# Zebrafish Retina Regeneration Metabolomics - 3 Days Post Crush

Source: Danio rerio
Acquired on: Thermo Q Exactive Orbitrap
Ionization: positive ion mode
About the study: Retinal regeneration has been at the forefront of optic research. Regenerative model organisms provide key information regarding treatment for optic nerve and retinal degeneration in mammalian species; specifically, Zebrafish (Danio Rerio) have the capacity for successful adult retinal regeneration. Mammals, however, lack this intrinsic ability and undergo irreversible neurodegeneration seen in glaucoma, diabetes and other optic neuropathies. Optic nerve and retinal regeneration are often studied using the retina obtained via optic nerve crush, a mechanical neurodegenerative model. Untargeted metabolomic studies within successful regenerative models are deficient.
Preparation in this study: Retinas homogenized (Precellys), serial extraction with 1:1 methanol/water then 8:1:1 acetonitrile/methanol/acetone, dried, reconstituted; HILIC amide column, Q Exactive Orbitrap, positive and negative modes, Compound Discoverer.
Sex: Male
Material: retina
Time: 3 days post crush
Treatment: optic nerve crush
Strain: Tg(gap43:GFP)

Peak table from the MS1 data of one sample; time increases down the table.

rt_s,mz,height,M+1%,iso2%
83,197.094,2.2e5,-,-
84,295.094,6.7e5,-,-
84,107.967,6.1e5,-,-
84,301.205,2.6e5,-,-
84,146.060,2.0e5,-,-
84,358.258,1.4e5,-,-
84,243.084,1.3e5,-,-
85,116.032,1.9e6,-,-
85,81.045,6.2e5,-,-
86,124.087,1.8e6,-,-
86,287.142,1.7e6,-,-
86,169.076,4.1e5,-,-
86,113.035,3.0e5,-,-
86,327.201,2.9e5,-,-
86,235.015,2.6e5,-,-
86,174.128,1.4e5,-,-
86,128.028,1.3e5,-,-
88,80.948,1.7e5,-,-
88,142.948,1.5e5,-,-
88,296.097,1.3e5,-,-
89,213.033,6.2e5,-,-
89,345.231,2.4e5,-,-
89,284.178,1.9e5,-,-
89,399.246,1.7e5,-,-
89,282.119,1.4e5,-,-
90,116.032,2.0e6,-,-
90,266.125,2.3e5,-,-
90,344.059,1.9e5,-,-
91,250.093,9.0e5,8,-
91,298.096,5.8e5,-,-
91,79.041,3.8e5,-,-
91,149.117,3.2e5,-,-
92,287.142,1.6e6,-,-
92,344.228,1.3e6,-,-
92,81.026,8.1e5,-,-
92,421.259,2.0e5,-,-
92,126.022,1.8e5,-,-
92,253.154,1.3e5,-,-
93,388.254,4.3e5,19,-
93,126.066,2.8e5,-,-
